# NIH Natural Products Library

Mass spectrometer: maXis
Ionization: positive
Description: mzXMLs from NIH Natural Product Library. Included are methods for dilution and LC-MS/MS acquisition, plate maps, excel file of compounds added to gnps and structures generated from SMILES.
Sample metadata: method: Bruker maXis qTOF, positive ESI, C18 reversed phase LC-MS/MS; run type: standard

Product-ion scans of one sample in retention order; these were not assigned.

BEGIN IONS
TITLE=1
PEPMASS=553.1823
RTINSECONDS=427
133.0822 91
151.0354 91
169.9087 77
183.0685 53
230.9348 72
254.1536 66
285.1095 66
302.3678 62
388.2519 96
419.1716 75
454.1441 68
488.3220 70
551.3550 100
551.6248 85
END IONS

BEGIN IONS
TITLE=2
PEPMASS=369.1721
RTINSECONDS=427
95.0810 87
111.1188 73
141.0433 40
145.9617 76
148.1460 38
169.9710 49
255.0809 73
282.2802 64
324.3164 76
361.2440 100
END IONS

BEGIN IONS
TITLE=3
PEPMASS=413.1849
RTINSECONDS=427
107.0138 80
119.0474 100
133.0662 75
148.1048 82
164.9641 33
297.9370 18
302.9702 71
324.3848 65
330.1130 75
370.2189 33
372.4272 45
395.0186 69
397.4233 60
END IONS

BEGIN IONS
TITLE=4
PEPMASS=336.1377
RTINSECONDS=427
113.0510 48
123.1185 26
136.1093 43
150.0903 50
196.0804 34
222.1253 43
224.1278 100
332.9614 34
END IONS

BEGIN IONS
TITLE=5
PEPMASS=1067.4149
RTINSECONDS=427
537.3881 12
538.4376 4
553.2542 100
553.3704 18
554.2576 42
554.3631 4
555.2579 6
555.3710 5
END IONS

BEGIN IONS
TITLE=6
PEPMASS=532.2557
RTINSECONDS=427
107.0530 28
119.0879 100
122.0652 25
128.9566 36
143.0157 86
163.1160 25
188.1225 27
264.1236 23
333.1466 23
405.1819 24
418.2580 25
463.1633 27
463.3089 24
529.4075 30
END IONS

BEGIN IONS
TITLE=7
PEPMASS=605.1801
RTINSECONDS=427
130.1505 22
209.0812 29
231.9946 20
245.8991 18
298.9753 21
332.2137 18
401.8237 16
436.1682 21
513.3386 18
537.3925 100
538.3986 84
539.3992 39
540.3903 19
603.4038 36
END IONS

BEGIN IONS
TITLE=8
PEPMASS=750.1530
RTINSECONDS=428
315.0607 5
335.0673 6
387.2040 7
487.2123 6
521.2217 7
693.3484 21
694.3449 15
695.3463 11
696.3466 7
709.3790 100
710.3784 57
711.3784 44
712.3809 21
713.3706 6
END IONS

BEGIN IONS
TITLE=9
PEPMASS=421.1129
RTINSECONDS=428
153.0552 76
157.0150 49
171.0754 40
180.1048 41
184.8906 40
194.0566 49
195.1227 54
200.9285 52
295.1297 49
309.1187 100
310.1238 40
380.2460 42
381.2868 41
383.7547 50
END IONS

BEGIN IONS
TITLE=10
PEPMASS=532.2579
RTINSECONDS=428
104.9994 100
107.0982 24
107.9671 26
115.0197 46
119.0853 35
133.0798 27
134.0712 27
143.0181 54
144.0228 32
162.0272 24
216.9853 25
249.8502 27
259.1881 30
369.2120 24
END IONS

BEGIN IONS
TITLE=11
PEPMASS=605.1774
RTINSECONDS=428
128.9497 10
158.1092 9
162.9380 11
231.0707 12
375.1982 11
442.7641 11
447.2818 10
492.6942 9
537.3905 100
538.3867 21
539.3812 23
603.0599 11
603.4034 42
603.5634 9
END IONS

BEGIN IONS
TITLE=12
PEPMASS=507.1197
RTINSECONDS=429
107.0845 57
121.0647 52
133.0614 55
150.0072 57
178.9252 53
179.0632 85
197.0786 100
207.0627 45
239.0883 44
335.1327 47
402.2743 54
447.2607 47
505.3325 49
505.3454 51
END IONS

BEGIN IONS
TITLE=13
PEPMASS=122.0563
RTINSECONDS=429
106.0674 54
107.0705 100
END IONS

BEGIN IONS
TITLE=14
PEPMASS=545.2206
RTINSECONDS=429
119.0844 81
137.9591 85
164.9154 75
184.8841 75
232.9928 88
248.9983 100
261.0434 71
288.0607 69
289.0818 79
346.8489 77
430.7231 98
437.1076 79
488.3304 79
509.1665 90
END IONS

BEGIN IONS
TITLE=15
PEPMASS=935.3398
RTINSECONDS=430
107.1023 6
139.1751 6
153.0528 9
171.0706 6
227.1199 8
309.1277 9
361.2408 8
421.2535 100
422.2614 11
423.2675 10
469.3343 6
535.6581 6
537.3815 10
839.3136 6
END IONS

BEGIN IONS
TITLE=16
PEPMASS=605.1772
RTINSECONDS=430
172.0896 13
200.0972 13
259.0408 13
285.0391 13
332.9503 12
418.9989 14
515.5503 16
537.3922 57
538.4043 51
539.4402 14
543.3784 12
596.7911 13
602.3223 16
603.4053 100
END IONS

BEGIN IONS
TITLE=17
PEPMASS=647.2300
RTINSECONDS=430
117.0643 79
121.0163 65
129.9779 85
147.1167 65
159.1169 66
189.1283 65
226.1178 71
235.0409 74
278.8330 65
291.1211 100
291.8124 71
361.2480 62
537.3936 65
577.3529 69
END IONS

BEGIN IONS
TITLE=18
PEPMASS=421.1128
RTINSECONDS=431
97.0649 17
125.0576 100
134.9345 17
135.0459 28
153.0564 82
154.0538 18
160.9220 23
167.0410 19
171.0662 42
181.1238 19
250.1052 18
309.1320 38
359.8641 18
361.2372 19
END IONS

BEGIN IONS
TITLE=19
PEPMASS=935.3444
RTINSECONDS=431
153.0562 19
171.0650 13
172.0698 5
227.1274 5
309.1305 9
361.2317 7
421.2539 100
422.2567 21
423.2608 8
537.3911 16
538.3915 7
540.3794 5
END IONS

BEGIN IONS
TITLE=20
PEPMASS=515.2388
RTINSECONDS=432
104.9999 10
105.0443 6
115.0211 34
116.0258 6
131.0465 5
133.0335 7
143.0171 100
144.0188 11
145.0105 9
161.0238 7
181.0436 6
191.0629 6
427.2275 4
447.8293 6
END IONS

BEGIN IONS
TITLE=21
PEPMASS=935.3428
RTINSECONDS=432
153.0552 14
171.0654 14
200.8524 4
309.1350 7
321.1425 5
361.2314 7
383.2910 4
388.1105 4
421.2538 100
422.2570 25
423.2695 12
537.3969 10
538.3968 7
539.3976 6
END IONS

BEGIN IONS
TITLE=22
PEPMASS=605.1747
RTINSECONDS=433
123.0853 16
214.1389 17
227.1245 16
273.0506 15
274.1074 23
292.1120 15
369.2045 20
371.1728 14
376.9776 17
537.3902 100
538.3920 58
539.3768 28
540.4053 16
603.4075 35
END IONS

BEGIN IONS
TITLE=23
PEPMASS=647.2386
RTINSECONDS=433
121.0151 63
130.1595 67
147.1203 56
152.0152 60
153.0156 55
184.0715 55
185.1342 61
217.0378 49
235.0514 100
291.1141 65
329.1696 49
374.2758 49
441.2913 50
603.4120 61
END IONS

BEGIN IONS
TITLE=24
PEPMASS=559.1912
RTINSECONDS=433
222.9773 95
346.7897 91
347.1641 77
380.8712 86
381.9557 59
453.1773 64
505.2043 23
531.2589 100
557.3809 80
557.4702 50
END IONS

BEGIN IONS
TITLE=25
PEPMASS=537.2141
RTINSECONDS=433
232.0250 53
263.1962 42
282.3372 34
344.7693 43
369.2096 100
370.2085 90
371.2045 45
385.1690 52
422.1667 42
424.2097 43
478.3678 36
510.6548 53
516.3691 39
535.3209 48
END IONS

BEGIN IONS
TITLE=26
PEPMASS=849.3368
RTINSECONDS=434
255.1509 4
329.2159 4
537.3954 100
538.3966 44
539.3964 12
540.3802 6
END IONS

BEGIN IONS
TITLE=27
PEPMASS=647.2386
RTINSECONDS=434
121.0139 28
137.0109 32
147.1174 28
235.0534 51
291.1153 44
329.1628 30
334.1542 29
335.2180 100
336.2260 48
347.1836 51
427.1581 30
441.2925 81
479.2736 31
521.8787 31
END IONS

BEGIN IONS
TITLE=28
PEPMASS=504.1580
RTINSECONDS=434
129.9780 62
162.1316 67
173.0990 92
180.1398 76
184.8827 59
192.1154 62
209.1360 73
229.1539 59
236.1318 92
256.9535 62
390.1761 74
444.2610 64
500.2559 67
501.3645 100
END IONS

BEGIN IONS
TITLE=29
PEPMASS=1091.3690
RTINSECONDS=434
184.0744 14
216.9296 13
240.9608 40
242.9608 21
409.1468 27
411.1425 31
475.6900 15
537.4036 15
577.3317 100
578.0615 16
578.3348 51
579.3311 76
580.3517 28
1089.7574 17
END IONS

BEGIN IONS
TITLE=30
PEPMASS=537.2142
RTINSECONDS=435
142.1443 29
143.1760 26
182.9471 25
216.9760 27
234.9919 36
294.0534 25
315.2796 24
369.2007 100
372.1662 26
404.8849 34
503.8269 27
511.5761 26
534.3869 38
535.2838 25
END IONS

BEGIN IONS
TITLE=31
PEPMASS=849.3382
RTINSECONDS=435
537.3926 100
538.3947 40
539.3950 21
END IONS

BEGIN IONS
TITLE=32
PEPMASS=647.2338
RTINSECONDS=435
106.0748 28
130.0617 31
147.1164 44
154.9715 29
235.0505 65
255.0964 33
290.2332 31
291.1133 71
335.2182 100
394.3220 31
441.2858 53
538.3763 31
618.3209 31
642.6171 34
END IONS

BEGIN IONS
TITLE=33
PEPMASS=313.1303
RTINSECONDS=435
99.0429 82
119.0862 35
127.0395 100
127.0873 11
183.1049 45
184.8904 33
201.8661 12
203.0044 27
207.9370 5
210.0979 26
298.1288 27
311.1444 35
END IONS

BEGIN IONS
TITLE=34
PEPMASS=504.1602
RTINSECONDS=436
130.0867 45
134.0619 45
147.1300 54
148.1215 65
163.1168 54
189.0788 49
237.1395 47
254.1433 46
307.1690 54
371.1711 47
388.2473 50
392.2065 71
444.3188 100
501.3761 73
END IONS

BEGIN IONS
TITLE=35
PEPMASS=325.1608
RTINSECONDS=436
100.9401 37
116.9285 36
116.9931 37
134.9412 41
141.9308 36
162.9301 38
163.9684 35
167.0332 35
174.9128 37
180.9451 100
182.9409 36
231.0042 40
245.0162 35
267.1074 42
END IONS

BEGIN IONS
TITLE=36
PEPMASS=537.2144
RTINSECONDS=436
171.0673 58
174.1291 49
184.8849 48
227.1870 49
294.2409 44
312.9019 45
352.2812 45
369.1969 100
370.2055 95
399.1238 45
446.8392 53
516.6706 68
525.7673 49
537.2224 77
END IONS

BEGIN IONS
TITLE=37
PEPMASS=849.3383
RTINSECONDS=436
143.0112 13
208.9684 5
269.8628 5
284.0545 7
335.2149 6
338.3351 7
353.2194 6
402.8926 6
537.3930 100
538.3979 33
539.3920 14
547.7983 6
601.3983 7
845.3077 8
END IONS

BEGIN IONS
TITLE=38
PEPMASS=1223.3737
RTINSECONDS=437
240.9578 6
242.9587 5
409.1478 19
410.1442 5
411.1412 12
537.3902 9
577.3331 100
578.3354 37
579.3304 50
580.3348 22
709.3768 28
710.3833 9
711.3760 16
712.3749 5
END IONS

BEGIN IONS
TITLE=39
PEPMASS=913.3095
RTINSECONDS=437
242.8370 6
243.0658 9
270.8380 8
300.1113 6
378.2299 7
382.2818 6
396.3081 5
399.2073 100
400.1050 6
400.1567 6
400.2132 31
401.2092 9
402.2137 6
537.3949 14
END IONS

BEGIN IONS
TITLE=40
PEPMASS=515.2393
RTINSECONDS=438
105.0000 11
115.0219 33
119.0146 4
133.0330 8
143.0159 100
144.0197 10
145.0108 5
161.0263 9
END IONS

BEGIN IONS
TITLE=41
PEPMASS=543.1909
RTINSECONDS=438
134.9344 31
148.9390 34
182.9458 30
189.9502 30
216.9820 64
222.9682 33
237.0139 33
245.0215 31
249.0234 31
322.3158 33
329.1059 36
332.1153 31
540.3952 100
541.3970 61
END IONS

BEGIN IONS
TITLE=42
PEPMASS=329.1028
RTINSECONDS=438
134.9406 65
136.9393 38
145.0181 38
164.9469 41
169.9811 42
180.9460 100
182.9382 54
183.0333 39
195.9632 39
210.9962 42
216.9790 40
234.9563 40
236.9680 41
245.0088 41
END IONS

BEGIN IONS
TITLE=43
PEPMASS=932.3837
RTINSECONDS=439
121.1038 24
146.9877 26
321.1413 25
396.4176 25
403.3367 33
406.7895 28
416.2753 33
417.3162 24
418.2925 100
420.2966 38
421.2224 39
524.8100 24
537.3916 67
538.3929 61
END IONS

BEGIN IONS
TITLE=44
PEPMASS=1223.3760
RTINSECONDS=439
240.9583 11
242.9564 7
409.1458 22
410.1511 9
411.1448 11
537.3951 4
577.3342 100
578.3362 39
579.3300 57
580.3342 22
709.3800 27
710.3862 20
711.3760 18
712.3819 8
END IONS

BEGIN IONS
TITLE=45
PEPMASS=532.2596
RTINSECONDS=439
105.0004 18
115.0222 18
119.0190 18
119.0874 17
133.0339 19
143.0161 100
144.0204 15
161.0281 15
235.0022 22
249.1115 18
316.2171 18
335.2202 16
385.1831 15
512.3766 18
END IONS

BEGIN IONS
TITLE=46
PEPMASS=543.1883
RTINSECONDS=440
180.9231 52
180.9519 60
190.9720 96
219.0071 47
220.0012 94
252.9839 46
263.0377 49
331.0988 46
399.2104 52
404.1416 47
416.2696 48
499.2098 49
540.3898 100
541.3978 58
END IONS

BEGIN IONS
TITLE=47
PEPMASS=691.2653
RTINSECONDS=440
162.9431 24
173.0736 47
202.0586 24
216.9850 26
233.1873 35
265.9574 29
309.2903 25
311.3107 24
351.2254 26
376.3557 25
495.3130 29
537.4019 100
630.4061 42
645.4609 26
END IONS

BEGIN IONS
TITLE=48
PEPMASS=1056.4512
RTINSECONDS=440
537.3940 100
538.3962 90
539.3947 38
540.3945 11
END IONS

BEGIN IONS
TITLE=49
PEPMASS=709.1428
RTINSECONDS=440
130.1640 54
191.0628 41
279.0723 43
401.1255 41
439.1448 41
450.3007 48
452.2800 44
537.3929 100
538.3969 45
538.4264 41
672.9208 46
705.4912 75
706.4600 42
707.4940 59
END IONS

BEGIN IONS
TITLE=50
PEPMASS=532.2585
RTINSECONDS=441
104.0613 21
104.9973 21
111.0431 30
115.0295 28
143.0164 100
144.0268 24
149.0568 22
161.0229 21
221.2034 21
331.2272 21
331.3322 24
386.1810 28
403.1937 24
487.3146 21
END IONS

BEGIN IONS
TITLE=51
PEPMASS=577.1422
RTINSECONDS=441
143.0237 34
170.9633 35
186.9502 31
196.9534 32
206.9624 32
240.9625 100
250.1710 28
408.7628 36
409.1497 54
410.1441 31
491.1974 28
539.3074 44
574.4436 36
575.4065 32
END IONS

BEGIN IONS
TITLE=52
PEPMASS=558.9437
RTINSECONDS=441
98.9762 96
123.1205 87
133.0889 77
191.1095 79
226.0637 100
310.2954 81
331.2199 94
358.0540 77
395.2751 94
498.3293 100
501.0565 90
524.6366 77
556.3425 94
556.5350 87
END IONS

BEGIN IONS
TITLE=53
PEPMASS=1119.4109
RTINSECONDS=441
116.0521 6
128.1463 5
172.1169 6
235.9580 5
245.0879 5
286.0326 5
369.1506 5
421.7852 6
451.9448 6
461.6518 6
537.3958 100
538.3953 29
539.3977 12
603.3928 7
END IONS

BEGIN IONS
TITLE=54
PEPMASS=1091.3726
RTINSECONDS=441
226.9293 10
240.9597 20
242.9581 25
409.1476 46
410.1511 15
411.1412 21
412.1456 12
577.3303 100
578.3408 34
579.3331 68
580.3372 24
581.3109 12
581.4017 12
618.1375 10
END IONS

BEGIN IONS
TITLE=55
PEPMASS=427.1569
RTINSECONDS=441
107.9691 82
123.0852 78
195.9018 18
198.8966 56
200.0463 27
263.1537 60
296.1904 11
301.1503 100
311.2942 64
357.0304 76
385.1750 82
397.2957 93
425.3493 84
END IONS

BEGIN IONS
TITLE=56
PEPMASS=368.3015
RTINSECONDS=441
175.9541 100
256.2644 100
311.3094 56
313.2896 46
324.3305 95
366.3758 56
END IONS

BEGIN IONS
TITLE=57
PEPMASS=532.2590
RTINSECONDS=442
105.0007 44
115.0197 38
119.0861 26
134.0917 24
140.1532 23
143.0154 100
161.0244 24
200.0968 29
227.1750 24
232.1789 23
242.8339 29
263.1180 23
281.0436 24
294.1283 24
END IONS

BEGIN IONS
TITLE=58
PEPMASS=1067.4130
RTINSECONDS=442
489.3079 34
537.3917 76
538.3706 20
538.4010 38
549.3358 34
550.3417 21
551.3432 18
551.4096 36
553.2516 21
553.3683 100
554.2608 26
554.3616 45
555.3550 23
556.3701 30
END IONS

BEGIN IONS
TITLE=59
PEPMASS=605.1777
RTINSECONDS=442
147.0792 16
160.0443 13
201.1257 15
206.1127 13
228.1328 14
246.1441 20
292.1554 29
399.3210 14
537.3939 100
538.3911 42
539.3856 25
542.3395 14
602.3625 32
603.4374 71
END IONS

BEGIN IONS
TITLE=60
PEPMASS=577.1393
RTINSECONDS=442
163.0775 39
168.9400 100
240.9587 92
242.9537 58
247.1359 26
313.1660 29
323.9539 35
409.1452 56
409.2775 35
411.1503 30
412.1453 28
540.3462 32
547.3325 31
575.3961 60
END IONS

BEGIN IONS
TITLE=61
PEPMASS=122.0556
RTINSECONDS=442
106.0640 43
107.0733 100
108.0772 55
109.8799 26
END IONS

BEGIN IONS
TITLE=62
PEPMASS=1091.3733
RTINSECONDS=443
240.9565 20
242.9556 18
252.1136 8
369.8082 9
408.2555 9
409.1456 47
411.1511 23
411.1883 9
536.2191 10
537.3882 10
577.3306 100
578.3353 48
579.3254 63
580.3300 17
END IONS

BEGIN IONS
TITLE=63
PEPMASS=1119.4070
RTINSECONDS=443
172.1149 6
183.7769 6
238.8341 6
255.8660 6
292.0294 7
314.1530 6
398.1526 6
420.8537 6
471.1024 9
473.1020 12
537.2520 6
537.3921 100
538.3970 60
540.3885 7
END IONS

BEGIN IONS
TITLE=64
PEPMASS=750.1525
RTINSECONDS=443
331.1491 6
333.0696 6
631.4253 9
653.3187 6
654.3218 6
693.3435 24
694.3498 14
695.3416 14
696.3370 5
709.3757 100
710.3821 49
711.3770 49
712.3806 24
713.3747 6
END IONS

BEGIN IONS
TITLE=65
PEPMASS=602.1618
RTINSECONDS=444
97.0314 24
119.0797 24
130.0253 27
246.1536 58
274.1436 26
292.1514 69
293.1616 33
370.2045 44
430.2161 25
482.3433 40
517.3563 24
537.3866 100
538.4006 43
542.3409 48
END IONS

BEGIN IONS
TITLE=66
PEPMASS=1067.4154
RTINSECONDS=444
200.9564 13
388.8983 11
427.7659 13
537.3921 43
538.3929 16
549.3349 34
550.3323 18
551.4144 14
553.2602 18
553.3632 100
554.2409 19
554.3689 39
555.3661 34
556.3796 16
END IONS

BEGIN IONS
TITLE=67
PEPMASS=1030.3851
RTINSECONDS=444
147.1106 4
248.1292 15
266.1309 9
273.0666 4
404.1985 14
456.3064 12
516.3241 100
517.3310 44
518.3354 7
1027.6445 5
END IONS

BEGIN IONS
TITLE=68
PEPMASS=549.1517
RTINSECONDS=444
95.0071 51
131.0851 42
162.1359 46
163.0216 44
186.0857 47
191.1258 43
240.9643 51
257.0070 50
276.1570 43
322.1439 46
325.0977 43
378.2300 43
490.3020 58
547.3330 100
END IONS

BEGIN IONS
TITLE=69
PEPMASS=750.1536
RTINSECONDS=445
653.3167 6
655.3133 4
693.3464 22
694.3478 12
695.3428 13
709.3782 100
710.3809 43
711.3789 55
712.3834 31
END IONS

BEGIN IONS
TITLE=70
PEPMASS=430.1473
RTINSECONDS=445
95.0847 60
131.8633 64
203.1773 53
245.1376 53
305.1525 47
317.9319 57
325.3203 69
397.6526 48
399.2616 47
427.2928 61
427.3396 63
428.0501 48
428.2889 59
428.3425 100
END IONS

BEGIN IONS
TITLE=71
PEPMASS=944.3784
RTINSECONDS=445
176.1071 5
221.1704 5
224.8472 6
226.9516 13
301.2123 5
318.1680 16
430.1692 6
430.2892 100
431.2921 37
432.2923 9
436.3418 6
537.3922 63
538.3989 20
539.3877 7
END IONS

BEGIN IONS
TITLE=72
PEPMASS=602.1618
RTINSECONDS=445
201.1271 22
219.1272 14
228.1333 13
246.1503 14
274.1479 16
292.1493 18
370.1928 17
402.2738 14
490.2462 15
537.3981 100
538.3884 16
542.3340 29
542.3436 13
544.3558 15
END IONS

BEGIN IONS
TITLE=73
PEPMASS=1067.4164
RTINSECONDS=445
164.0499 8
244.0668 9
326.1645 10
427.1652 8
537.3970 27
538.3893 14
549.3337 11
551.4088 15
553.2585 10
553.3677 100
554.3755 57
555.3583 31
556.3638 9
1003.6754 10
END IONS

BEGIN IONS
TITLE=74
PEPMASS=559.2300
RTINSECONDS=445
174.1214 17
181.7805 22
201.9844 19
274.0476 15
279.1584 17
301.2101 100
302.2160 21
309.1288 18
467.3393 19
473.3529 16
475.3242 17
507.0842 18
525.5074 22
557.4553 19
END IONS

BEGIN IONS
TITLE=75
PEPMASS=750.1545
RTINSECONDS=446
331.1425 4
489.1774 5
653.3145 11
693.3453 20
694.3490 16
695.3409 10
696.3494 5
709.3769 100
710.3793 47
711.3777 46
712.3788 19
713.3802 5
END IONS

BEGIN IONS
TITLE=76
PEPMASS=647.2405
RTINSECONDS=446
147.1151 57
148.1225 21
161.1286 17
190.1612 13
235.0522 33
291.1122 100
292.1123 18
347.1716 44
348.1754 23
403.2321 29
441.2888 55
442.2977 18
452.5496 13
591.3924 14
END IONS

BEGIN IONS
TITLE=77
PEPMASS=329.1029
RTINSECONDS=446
116.9284 100
128.9857 47
132.9212 46
153.0153 45
162.9332 57
164.9305 45
171.0413 48
182.9454 64
202.9759 48
206.9651 47
220.9736 54
234.9926 53
240.2665 47
244.9988 55
END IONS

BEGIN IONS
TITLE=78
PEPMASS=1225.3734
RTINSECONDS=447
240.9566 14
242.9544 6
409.1435 27
410.1488 5
411.1401 11
577.3323 100
578.3345 49
579.3296 71
580.3372 28
581.3318 8
709.3777 21
710.3797 18
711.3749 15
712.3816 6
END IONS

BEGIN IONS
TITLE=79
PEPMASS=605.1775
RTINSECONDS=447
139.1208 11
223.1433 19
225.0741 12
276.1503 10
311.3197 16
325.2138 11
334.6769 11
433.2292 11
494.2896 12
537.3948 100
538.3946 31
539.3936 14
603.3945 14
603.4337 12
END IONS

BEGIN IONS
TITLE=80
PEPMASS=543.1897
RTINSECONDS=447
119.9303 27
146.9296 27
162.9344 39
172.9755 29
180.9483 27
218.9936 38
252.9600 36
294.1795 32
329.1069 34
331.1001 32
451.2803 31
509.1480 31
540.3964 100
541.3910 27
END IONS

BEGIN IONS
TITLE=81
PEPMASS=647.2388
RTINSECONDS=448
147.1154 72
148.1206 29
153.0006 19
163.1080 15
235.0517 47
291.1105 100
329.1696 19
347.1756 84
348.1795 20
385.2300 19
441.2819 71
442.2991 18
591.3947 14
592.4024 17
END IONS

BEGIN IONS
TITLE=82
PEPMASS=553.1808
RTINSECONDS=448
130.8846 46
161.9485 60
172.0710 49
180.0955 51
207.0539 60
220.0917 44
248.1727 47
258.1602 52
260.2944 47
268.0992 47
276.1588 48
295.6938 58
311.3093 51
550.6252 100
END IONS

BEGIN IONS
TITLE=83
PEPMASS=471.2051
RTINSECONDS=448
105.0625 92
128.1440 98
172.1154 68
184.8903 76
229.1081 88
259.1781 56
283.2032 82
312.2616 70
416.2528 68
424.2988 84
436.0550 66
437.3318 78
469.1998 82
469.3205 100
END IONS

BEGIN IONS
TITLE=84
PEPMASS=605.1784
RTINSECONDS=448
180.1019 13
223.1821 14
269.1343 14
325.2086 11
328.7756 17
335.2416 11
409.2797 16
518.8395 12
521.4182 13
537.3930 100
538.3990 52
539.3895 41
543.3779 24
603.4111 16
END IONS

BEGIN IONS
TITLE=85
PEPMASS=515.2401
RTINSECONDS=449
105.0010 25
106.0044 4
115.0204 30
119.0173 9
133.0318 14
143.0160 100
144.0182 6
145.0124 5
161.0282 7
END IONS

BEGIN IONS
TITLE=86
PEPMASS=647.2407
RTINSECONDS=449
147.1168 75
190.1670 15
235.0525 45
236.0579 20
291.1140 100
292.1174 20
347.1764 97
348.1794 17
385.2242 15
392.3013 13
441.2878 44
442.2949 15
537.3898 15
591.3892 15
END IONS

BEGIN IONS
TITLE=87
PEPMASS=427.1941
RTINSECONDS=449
104.0512 71
180.0487 46
212.1427 31
261.8802 69
262.7473 83
309.2657 38
317.9182 77
321.7373 60
360.2570 58
370.1994 92
410.3339 100
422.4688 19
425.3495 67
END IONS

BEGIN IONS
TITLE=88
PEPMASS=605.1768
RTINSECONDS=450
95.0713 16
131.0533 21
139.1285 15
191.1123 18
219.1511 17
223.1497 32
262.1379 15
436.4131 17
537.3906 100
538.3978 49
539.4047 25
543.3828 24
603.4221 18
603.5586 16
END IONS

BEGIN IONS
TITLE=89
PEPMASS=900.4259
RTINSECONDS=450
97.1002 46
129.0741 53
131.0875 75
149.1341 45
181.1523 45
182.1566 46
199.1895 46
245.2003 45
329.2057 49
383.2145 64
383.3039 62
384.3094 49
537.3879 100
538.3998 50
END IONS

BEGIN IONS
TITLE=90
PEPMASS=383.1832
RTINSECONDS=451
182.0816 74
202.9055 74
220.0744 46
258.3175 97
290.1829 28
291.1500 72
367.1654 92
381.1823 82
381.6643 100
END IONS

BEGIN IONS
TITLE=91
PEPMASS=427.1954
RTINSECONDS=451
95.0830 83
163.8642 24
189.1257 79
191.0768 33
212.1284 67
213.1383 83
333.2556 83
357.1400 88
398.2252 81
411.2742 81
424.4064 64
424.4474 100
425.4608 90
END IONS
